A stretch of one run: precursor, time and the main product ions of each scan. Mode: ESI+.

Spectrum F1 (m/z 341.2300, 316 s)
	325.9612 / 2
	325.0414 / 5
	323.9764 / 26
	323.0658 / 40
	311.1288 / 3
	309.1976 / 4
	305.1827 / 2
	300.0398 / 3
	297.1297 / 2
	295.0053 / 5
	283.0760 / 3
	281.1788 / 3
	279.1594 / 4
	277.1481 / 9
	272.0775 / 2
	271.1033 / 100
	267.1765 / 2
	265.1975 / 5
	246.9070 / 11
	241.1448 / 3
	235.1782 / 2
	227.2017 / 5
	221.1209 / 2
	195.0487 / 29
	177.0454 / 4
	171.0962 / 2
	133.0981 / 5

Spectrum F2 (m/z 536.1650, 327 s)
	489.8452 / 5
	418.8739 / 7
	415.0361 / 36
	413.8696 / 2
	395.8573 / 14
	376.8864 / 6
	359.0280 / 15
	355.0697 / 2
	344.9762 / 24
	341.0172 / 7
	326.9657 / 3
	324.8874 / 8
	299.0615 / 100
	281.0509 / 63
	239.0948 / 6
	225.0430 / 3
	223.0634 / 9
	221.0842 / 10
	167.0553 / 15
	149.0448 / 43
	114.9624 / 3

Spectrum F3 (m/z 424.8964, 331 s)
	416.2296 / 5
	408.0147 / 5
	407.1764 / 29
	406.2151 / 22
	395.1487 / 3
	389.1765 / 4
	388.0450 / 3
	383.8941 / 8
	330.8722 / 9
	310.9674 / 7
	158.8831 / 100

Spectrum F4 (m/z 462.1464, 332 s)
	456.8903 / 5
	444.0258 / 47
	426.9995 / 8
	420.9747 / 21
	404.9424 / 34
	404.8874 / 6
	402.9625 / 70
	401.9842 / 5
	396.8562 / 6
	386.8767 / 37
	385.9254 / 25
	380.9194 / 20
	368.8622 / 11
	367.9190 / 18
	362.9088 / 66
	357.8989 / 7
	344.8984 / 14
	324.8904 / 4
	309.9486 / 33
	297.8921 / 5
	292.8888 / 10
	291.9384 / 100
	286.9343 / 10
	279.7758 / 4
	274.8792 / 7
	268.9854 / 4
	268.9221 / 19
	250.9131 / 5
	229.9557 / 14
	228.9725 / 6
	224.2713 / 4
	205.9565 / 7
	197.9528 / 14
	133.0644 / 5
	119.0849 / 6
	115.9642 / 8

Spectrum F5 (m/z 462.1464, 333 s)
	446.0727 / 2
	445.0890 / 100
	444.0688 / 40
	438.9090 / 5
	432.2313 / 4
	427.1659 / 5
	420.8769 / 28
	420.1941 / 3
	418.4402 / 2
	417.2617 / 2
	416.2156 / 3
	402.9680 / 6
	401.9740 / 4
	385.9428 / 11
	368.9047 / 4
	367.9203 / 45
	347.9257 / 9

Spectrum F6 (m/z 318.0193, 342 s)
	300.2533 / 48
	299.3109 / 9
	299.2410 / 12
	213.1846 / 10
	151.0725 / 100
	107.0893 / 12
	106.0862 / 71

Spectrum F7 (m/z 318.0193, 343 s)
	308.2325 / 2
	301.1598 / 17
	300.1766 / 100
	299.2424 / 14
	289.1751 / 3
	288.0942 / 3
	283.1303 / 5
	282.2774 / 3
	276.1612 / 3
	274.2388 / 4
	272.2047 / 3
	270.3131 / 4
	262.2388 / 2
	258.1901 / 3
	255.1806 / 4
	238.1970 / 2
	213.8589 / 2
	204.0641 / 6
	203.2155 / 2
	202.1534 / 2
	201.1740 / 3
	199.2208 / 5
	195.2117 / 2
	151.0827 / 5
	133.1299 / 2

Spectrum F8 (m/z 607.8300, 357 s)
	598.7642 / 4
	591.4415 / 17
	590.7554 / 100
	589.4854 / 8
	578.1204 / 3
	573.3835 / 2
	572.3031 / 2
	566.8783 / 3
	513.8708 / 5
	494.0533 / 5
	493.3014 / 6

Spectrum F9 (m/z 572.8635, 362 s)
	564.5146 / 12
	563.4084 / 17
	561.3827 / 7
	558.1953 / 4
	556.9000 / 4
	556.0504 / 37
	555.1522 / 100
	554.2990 / 36
	549.9084 / 5
	544.1862 / 7
	543.2446 / 12
	539.5482 / 9
	538.4160 / 9
	537.2034 / 12
	536.5175 / 9
	531.8762 / 26
	529.9605 / 7
	529.1746 / 8
	528.4084 / 4
	512.5105 / 9
	511.2741 / 6
	501.3855 / 5
	492.3648 / 6
	479.0064 / 23
	478.3241 / 7
	475.3235 / 5
	468.4387 / 5
	459.0490 / 35
	457.2353 / 5
	441.2093 / 5
	406.2823 / 5
	387.0625 / 4
	383.3253 / 19
	331.1853 / 4
	291.2351 / 5
	187.0600 / 4

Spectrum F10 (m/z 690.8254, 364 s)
	684.7217 / 18
	681.7462 / 17
	674.1591 / 25
	673.3250 / 91
	672.4564 / 55
	669.3744 / 4
	667.8653 / 8
	662.3409 / 4
	656.2957 / 10
	655.4531 / 35
	649.7937 / 40
	647.2875 / 8
	645.4998 / 7
	634.5280 / 5
	632.3657 / 11
	631.3499 / 6
	628.4529 / 4
	617.2648 / 7
	614.5535 / 5
	613.2657 / 4
	599.2744 / 4
	596.9227 / 100
	595.7095 / 15
	583.3984 / 5
	578.1008 / 7
	577.0333 / 27
	572.9384 / 6
	559.9701 / 5
	554.8842 / 26
	553.2537 / 6
	517.1193 / 4
	490.8538 / 5
	477.9020 / 6
	431.7406 / 11
	273.7270 / 5
	158.9244 / 29

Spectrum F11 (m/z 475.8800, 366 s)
	470.8536 / 2
	467.4449 / 6
	459.8440 / 2
	459.1598 / 50
	458.3109 / 17
	457.3670 / 15
	452.9632 / 22
	445.4767 / 3
	441.2100 / 18
	434.8485 / 100
	433.9269 / 3
	420.1632 / 5
	419.1866 / 30
	416.3277 / 6
	399.8754 / 3
	381.7928 / 14
	375.0518 / 2
	363.1174 / 4
	362.0763 / 9
	361.0376 / 19

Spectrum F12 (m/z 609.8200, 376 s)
	469.0274 / 6
	418.9950 / 7
	415.0363 / 7
	400.9844 / 9
	379.0964 / 2
	355.0695 / 100
	344.9762 / 6
	299.0612 / 22
	285.0092 / 35
	281.0508 / 11
	268.9785 / 3
	239.0948 / 15
	225.0425 / 2
	221.0842 / 24
	167.0552 / 5
	149.0447 / 11
	91.0574 / 4

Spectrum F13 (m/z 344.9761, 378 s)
	344.9752 / 15
	327.2325 / 5
	327.0725 / 100
	326.2193 / 4
	326.0717 / 65
	321.8925 / 4
	317.0931 / 8
	313.2200 / 5
	308.0618 / 7
	304.9050 / 17
	302.0956 / 6
	288.2888 / 22
	286.8951 / 78
	286.0086 / 8
	285.0075 / 5
	275.1187 / 17
	273.1198 / 4
	269.9792 / 10
	268.9762 / 9
	268.9405 / 3
	268.8847 / 49
	266.9135 / 6
	256.1902 / 14
	248.9014 / 7
	231.0051 / 8
	226.7473 / 3
	226.2155 / 7
	192.9092 / 8
	174.8983 / 54
	173.0808 / 4
	171.9922 / 6
	170.9570 / 4
	156.8877 / 15
	155.1054 / 8
	109.1009 / 14
	99.0435 / 7

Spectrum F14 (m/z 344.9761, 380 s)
	328.9473 / 13
	328.1420 / 16
	327.1115 / 100
	326.1057 / 26
	315.0779 / 3
	309.1646 / 3
	303.2965 / 2
	301.2120 / 3
	299.1139 / 4
	289.2393 / 3
	288.2598 / 4
	285.1422 / 3
	250.8849 / 8
	249.0096 / 3
	241.2640 / 2
	226.2409 / 2

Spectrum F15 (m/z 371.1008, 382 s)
	371.1054 / 2
	355.0699 / 8
	353.1731 / 2
	328.0780 / 3
	301.1165 / 8
	299.0610 / 11
	285.0090 / 100
	281.0509 / 5
	268.9776 / 8
	268.2632 / 4
	266.9977 / 4
	245.1508 / 2
	233.1505 / 6
	221.1503 / 4
	195.0987 / 8
	184.9904 / 2
	167.0558 / 3
	166.0929 / 2
	165.0883 / 7
	163.0730 / 3
	151.0726 / 6
	149.0446 / 7
	139.0720 / 3
	133.0853 / 4
	130.0852 / 2
	91.0574 / 18

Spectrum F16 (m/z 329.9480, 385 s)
	321.2596 / 5
	320.3262 / 3
	313.1051 / 100
	312.1396 / 51
	311.1912 / 37
	306.9262 / 3
	299.1169 / 4
	293.2296 / 2
	288.8749 / 33
	284.1455 / 3
	283.0868 / 4
	271.1675 / 2
	269.1742 / 3
	255.2115 / 3
	253.9444 / 3
	253.0046 / 3
	251.1545 / 2
	226.1116 / 2
	225.1476 / 5
	215.9822 / 3
	195.0576 / 3

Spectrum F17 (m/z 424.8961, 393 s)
	416.1696 / 7
	415.1756 / 3
	408.0791 / 9
	407.1471 / 58
	406.1657 / 66
	401.9083 / 3
	395.2155 / 5
	389.1935 / 7
	388.1292 / 6
	383.9701 / 12
	382.8133 / 4
	381.4448 / 2
	380.2918 / 2
	379.2459 / 3
	369.1139 / 2
	365.1201 / 4
	351.1149 / 3
	350.1713 / 10
	330.9676 / 8
	322.2057 / 2
	311.1102 / 11
	310.1230 / 3
	309.1164 / 2
	291.2941 / 3
	219.1831 / 4
	158.8930 / 100

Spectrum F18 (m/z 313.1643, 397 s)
	296.2036 / 4
	295.0772 / 55
	285.2190 / 4
	281.2009 / 5
	277.1547 / 3
	271.0780 / 7
	269.1385 / 2
	267.1951 / 8
	257.2064 / 3
	255.1369 / 22
	253.1268 / 4
	239.0805 / 4
	237.0364 / 5
	219.0311 / 2
	205.1159 / 4
	195.9663 / 2
	195.1165 / 100
	183.1505 / 4
	149.1736 / 3

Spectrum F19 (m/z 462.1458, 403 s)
	453.3200 / 7
	445.9155 / 2
	445.1467 / 100
	444.0999 / 35
	438.9136 / 3
	432.2990 / 4
	427.1573 / 24
	420.8670 / 17
	419.6931 / 3
	418.2004 / 2
	403.1115 / 3
	401.9360 / 4
	386.0446 / 6
	367.9389 / 13
	359.0780 / 2
	348.0187 / 6

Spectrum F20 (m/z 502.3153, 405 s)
	496.1593 / 4
	493.9459 / 18
	493.1032 / 10
	486.0660 / 13
	485.3118 / 100
	484.3628 / 72
	479.9716 / 8
	478.9318 / 18
	472.2775 / 9
	470.9975 / 3
	469.9059 / 3
	467.2975 / 7
	466.1863 / 6
	461.9160 / 39
	460.8737 / 65
	459.7571 / 11
	458.1894 / 5
	456.2988 / 4
	454.0180 / 4
	449.2341 / 3
	443.1084 / 3
	442.3507 / 3
	441.6855 / 4
	440.1363 / 3
	432.4504 / 4
	427.4507 / 3
	416.3293 / 4
	415.2683 / 15
	409.1119 / 4
	407.8559 / 11
	397.3102 / 8
	388.8775 / 3
	388.1026 / 6
	361.2673 / 31
	315.3558 / 4
	281.1068 / 4

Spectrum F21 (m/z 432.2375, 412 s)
	424.1417 / 4
	423.4002 / 2
	415.8600 / 6
	415.1882 / 100
	414.2031 / 50
	413.4901 / 6
	404.3027 / 3
	402.2563 / 16
	401.2128 / 4
	400.2132 / 3
	397.1829 / 12
	390.9547 / 4
	388.2903 / 2
	382.9761 / 2
	376.1359 / 3
	372.1420 / 6
	350.0704 / 3
	345.0257 / 2
	344.0085 / 13
	343.0242 / 6
	342.1211 / 3
	339.1254 / 9
	322.9669 / 27
	321.9831 / 14
	320.9042 / 43
	319.9454 / 7
	319.0180 / 8
	318.1041 / 4
	312.3366 / 5
	311.2969 / 2
	296.3125 / 2
	210.9299 / 5
	208.9862 / 6
	119.1054 / 3

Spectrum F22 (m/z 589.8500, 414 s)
	573.4423 / 23
	572.7764 / 100
	571.3624 / 5
	559.3930 / 2
	555.3832 / 2
	554.4822 / 2
	529.5958 / 3
	476.1522 / 3
	475.2214 / 2

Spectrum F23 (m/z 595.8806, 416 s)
	578.0007 / 7
	577.1569 / 8
	536.9445 / 7
	520.9166 / 11
	503.0889 / 12
	502.1039 / 20
	491.2963 / 4
	470.3470 / 3
	459.1292 / 8
	419.6523 / 5
	311.9424 / 5
	231.9576 / 5
	108.0443 / 100
	93.0587 / 4

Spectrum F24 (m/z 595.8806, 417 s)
	587.4147 / 5
	586.4828 / 8
	585.1107 / 3
	580.8889 / 2
	579.1608 / 64
	578.3333 / 62
	577.4354 / 36
	575.6742 / 2
	572.8630 / 16
	568.3203 / 2
	567.2988 / 2
	565.3022 / 9
	561.2781 / 14
	560.3858 / 7
	559.4201 / 3
	555.9453 / 3
	554.8569 / 100
	553.1102 / 4
	552.2831 / 3
	551.2705 / 12
	549.4354 / 3
	542.5389 / 2
	538.8093 / 4
	536.3041 / 3
	535.4393 / 4
	514.8416 / 3
	506.5059 / 3
	505.5456 / 2
	503.2369 / 11
	502.1255 / 13
	501.1282 / 3
	482.1826 / 14
	481.3900 / 8
	462.2720 / 3
	422.1115 / 4
	415.2433 / 2

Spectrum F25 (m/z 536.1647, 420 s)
	520.9167 / 7
	415.0358 / 34
	395.8572 / 3
	359.0281 / 14
	344.9762 / 25
	341.0182 / 7
	326.9653 / 3
	299.0613 / 100
	281.0509 / 60
	239.0949 / 5
	225.0428 / 2
	223.0633 / 8
	221.0843 / 9
	167.0553 / 16
	149.0448 / 40

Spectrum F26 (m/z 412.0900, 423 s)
	406.8670 / 2
	396.1271 / 6
	395.1440 / 100
	394.2079 / 47
	393.3192 / 14
	389.1413 / 4
	384.2678 / 4
	377.1750 / 9
	376.2997 / 5
	371.0538 / 5
	370.1653 / 2
	369.2019 / 4
	368.2132 / 3
	367.0790 / 3
	366.1679 / 8
	352.2532 / 3
	350.1912 / 4
	349.3643 / 3
	342.1349 / 5
	338.1426 / 3
	337.0984 / 2
	329.9738 / 24
	323.2021 / 17
	314.3716 / 3
	312.1331 / 3
	311.2003 / 2
	299.1639 / 3
	298.0041 / 8
	249.1363 / 3
	227.7868 / 2
	227.0273 / 40
	209.1310 / 11
	187.1103 / 3
	119.0165 / 2

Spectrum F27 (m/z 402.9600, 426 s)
	394.4497 / 3
	393.6867 / 6
	388.0313 / 17
	386.9301 / 8
	386.1147 / 55
	385.3041 / 100
	384.2818 / 28
	380.1655 / 4
	375.0049 / 6
	373.0913 / 10
	372.1944 / 3
	367.2807 / 11
	362.0440 / 8
	361.2083 / 4
	360.4252 / 6
	359.1880 / 10
	357.2516 / 13
	356.0805 / 6
	347.1574 / 5
	343.2286 / 4
	333.2172 / 6
	331.1392 / 7
	330.1527 / 12
	329.1277 / 9
	327.0173 / 5
	325.0599 / 6
	308.9097 / 9
	297.2057 / 4
	288.9398 / 10
	287.1409 / 4
	284.2907 / 4
	283.2999 / 24
	269.1752 / 4
	235.0836 / 4
	202.1451 / 10
	201.1408 / 12

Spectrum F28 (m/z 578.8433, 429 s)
	570.9073 / 8
	569.8576 / 58
	563.1658 / 11
	562.1185 / 36
	561.2618 / 100
	560.3677 / 64
	552.3075 / 5
	549.3353 / 15
	548.3374 / 9
	544.4299 / 8
	543.2899 / 22
	538.0093 / 6
	537.2487 / 7
	535.2669 / 17
	534.2709 / 10
	533.2623 / 7
	531.9308 / 7
	523.4385 / 10
	521.2793 / 5
	519.3221 / 12
	503.2254 / 5
	499.1971 / 5
	494.1241 / 5
	489.3830 / 5
	485.1856 / 8
	481.3858 / 7
	480.6580 / 5
	464.9052 / 27
	445.3013 / 11
	442.8797 / 6
	421.2480 / 7
	420.2484 / 6
	415.2463 / 5
	413.2690 / 9
	283.2433 / 6
	158.9699 / 28

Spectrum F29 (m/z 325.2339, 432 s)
	308.1069 / 5
	307.1099 / 17
	297.1677 / 2
	284.0739 / 2
	279.2339 / 8
	269.0791 / 3
	255.0801 / 100
	233.1042 / 3
	231.0038 / 2
	211.0609 / 38
	209.0537 / 7
	165.0336 / 7
	151.0012 / 2

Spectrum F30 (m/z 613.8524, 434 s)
	597.9311 / 9
	596.0346 / 7
	581.8282 / 7
	578.0114 / 33
	550.7810 / 6
	538.9255 / 30
	536.9528 / 21
	535.9694 / 18
	530.2940 / 6
	520.9173 / 100
	474.0630 / 8
	358.0656 / 11
	357.0682 / 20
	287.0050 / 20
	286.0066 / 13
	285.0112 / 13
	283.9483 / 6
	220.0309 / 6
	204.0106 / 5
	188.0151 / 6
	149.0456 / 11

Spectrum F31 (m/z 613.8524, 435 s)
	606.0854 / 2
	604.7609 / 5
	597.1258 / 27
	596.1786 / 41
	595.4727 / 15
	590.8601 / 22
	582.1998 / 2
	581.2385 / 2
	580.2771 / 4
	579.4482 / 3
	578.7600 / 3
	577.4868 / 2
	572.8511 / 100
	570.3370 / 5
	567.6842 / 2
	554.1188 / 2
	553.2196 / 2
	500.1465 / 5
	499.1455 / 9
	479.1373 / 2
	447.3145 / 2
	359.1142 / 9
	358.0648 / 20
	357.0448 / 25
	356.1487 / 15
	355.1662 / 8

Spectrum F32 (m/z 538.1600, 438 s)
	522.9155 / 41
	521.9175 / 64
	520.0234 / 40
	502.0048 / 7
	480.9422 / 6
	478.9621 / 21
	472.8740 / 8
	462.9271 / 8
	461.9492 / 6
	460.9504 / 88
	417.0333 / 53
	416.0380 / 12
	415.0347 / 11
	396.8891 / 6
	378.8865 / 29
	361.0253 / 25
	360.0301 / 10
	359.0282 / 8
	346.9736 / 29
	345.9760 / 10
	344.9757 / 14
	343.0175 / 7
	301.0584 / 98
	300.0619 / 45
	299.0610 / 100
	283.0482 / 54
	282.0514 / 21
	281.0506 / 53
	225.0602 / 8
	223.0629 / 12
	221.0847 / 14
	169.0526 / 7
	167.0555 / 25
	151.0410 / 18
	150.0431 / 7
	149.0446 / 71

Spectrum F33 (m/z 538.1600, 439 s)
	529.9670 / 2
	529.1052 / 2
	521.9124 / 5
	521.1539 / 100
	520.0566 / 40
	514.8862 / 5
	505.1268 / 32
	503.2595 / 2
	497.8636 / 6
	496.8376 / 18
	495.9924 / 2
	477.8897 / 11
	424.1325 / 2
	283.0199 / 10
	281.9916 / 3
	281.0217 / 9

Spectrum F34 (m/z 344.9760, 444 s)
	329.0263 / 6
	328.3372 / 13
	327.1546 / 100
	326.1531 / 21
	317.0839 / 3
	315.0269 / 3
	313.1307 / 3
	309.2224 / 4
	301.1014 / 4
	299.2426 / 6
	289.1868 / 4
	288.2341 / 5
	285.2230 / 3
	250.9787 / 3
	240.2085 / 2
	231.0478 / 2

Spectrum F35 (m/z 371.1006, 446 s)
	371.1040 / 7
	355.0697 / 41
	353.1743 / 7
	343.1063 / 2
	339.0392 / 2
	335.2190 / 5
	324.2206 / 3
	301.1172 / 26
	300.1848 / 3
	299.0608 / 6
	285.0093 / 100
	281.0500 / 4
	268.9776 / 9
	268.2624 / 4
	266.9981 / 4
	256.1597 / 10
	255.1561 / 8
	248.1690 / 2
	247.1662 / 2
	233.1507 / 14
	231.1342 / 3
	221.1505 / 5
	215.1742 / 3
	209.1140 / 5
	201.0641 / 3
	196.1032 / 5
	195.0988 / 11
	166.0924 / 15
	165.0881 / 34
	163.0726 / 3
	151.0725 / 9
	149.0446 / 2
	139.0727 / 3
	133.0860 / 6
	109.1006 / 2
	91.0575 / 11

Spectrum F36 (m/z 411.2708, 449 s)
	411.2708 / 18
	402.8752 / 7
	394.1641 / 16
	393.1936 / 100
	383.2962 / 10
	381.2708 / 6
	379.2609 / 4
	375.2231 / 10
	370.0075 / 13
	369.1602 / 12
	367.1204 / 7
	366.2079 / 3
	365.1999 / 47
	355.2399 / 4
	351.2340 / 6
	349.1903 / 3
	337.1989 / 3
	329.0604 / 4
	319.2681 / 4
	317.1179 / 8
	307.2657 / 4
	297.0424 / 11
	283.6962 / 4
	273.1589 / 3
	271.2809 / 2
	267.1172 / 4
	265.1035 / 18
	263.1843 / 2
	261.1305 / 4
	253.2330 / 3
	251.0911 / 3
	243.1056 / 5
	185.0989 / 7
	171.0276 / 3
	163.0785 / 3
	133.0591 / 8

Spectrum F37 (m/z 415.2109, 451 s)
	398.1256 / 2
	397.0989 / 11
	295.0962 / 26
	279.1697 / 4
	277.0470 / 6
	259.0637 / 2
	247.0627 / 3
	227.0951 / 2
	133.0030 / 6
	126.9755 / 7
	119.0463 / 100
	91.0554 / 3

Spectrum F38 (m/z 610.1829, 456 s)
	418.9944 / 7
	415.0351 / 8
	400.9835 / 9
	355.0694 / 100
	344.9751 / 6
	299.0612 / 18
	285.0091 / 35
	281.0504 / 12
	268.9774 / 2
	239.0943 / 13
	225.0418 / 2
	221.0841 / 25
	167.0552 / 4
	149.0447 / 12
	91.0575 / 4

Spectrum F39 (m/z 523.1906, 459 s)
	515.0588 / 4
	514.1201 / 6
	507.2319 / 5
	506.1817 / 100
	505.2333 / 75
	504.4544 / 22
	499.8875 / 5
	495.4209 / 5
	493.2984 / 6
	492.5462 / 5
	488.1743 / 20
	487.3202 / 5
	481.8403 / 19
	480.4400 / 3
	479.2863 / 9
	477.2545 / 4
	476.4044 / 2
	471.2443 / 2
	467.1203 / 8
	464.1142 / 4
	463.0709 / 12
	443.1927 / 21
	438.2694 / 3
	425.0638 / 5
	423.2862 / 2
	409.1303 / 8
	377.3832 / 2
	184.1005 / 6

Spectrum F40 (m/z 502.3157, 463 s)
	496.5449 / 3
	494.3500 / 3
	493.4865 / 14
	485.3259 / 100
	484.2174 / 53
	480.0254 / 6
	479.0108 / 2
	473.2228 / 2
	472.3443 / 13
	471.0072 / 2
	467.2773 / 9
	466.1304 / 3
	461.8907 / 8
	460.7876 / 14
	459.2399 / 5
	458.1961 / 2
	457.5408 / 2
	456.0416 / 3
	443.2314 / 6
	442.1738 / 2
	440.2474 / 3
	438.0387 / 3
	426.1810 / 5
	415.1740 / 13
	409.2204 / 2
	399.1841 / 2
	388.0208 / 6
	369.2146 / 3
	361.2824 / 19
	352.1275 / 3
	322.2147 / 2
	295.3665 / 3

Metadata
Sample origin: Homo sapiens
Acquired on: LTQ Orbitrap Velos
Preparation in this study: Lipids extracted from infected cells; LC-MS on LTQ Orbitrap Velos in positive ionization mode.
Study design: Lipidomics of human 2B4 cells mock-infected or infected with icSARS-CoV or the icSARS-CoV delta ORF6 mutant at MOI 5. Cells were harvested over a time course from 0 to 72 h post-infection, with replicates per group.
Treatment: icSARS-CoV delta ORF6 mutant infection
Material: cells
Strain: 2B4
Time: 12 h post-infection
Method: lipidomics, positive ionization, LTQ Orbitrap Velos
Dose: MOI 5
Project: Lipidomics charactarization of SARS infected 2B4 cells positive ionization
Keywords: proteomics
MassIVE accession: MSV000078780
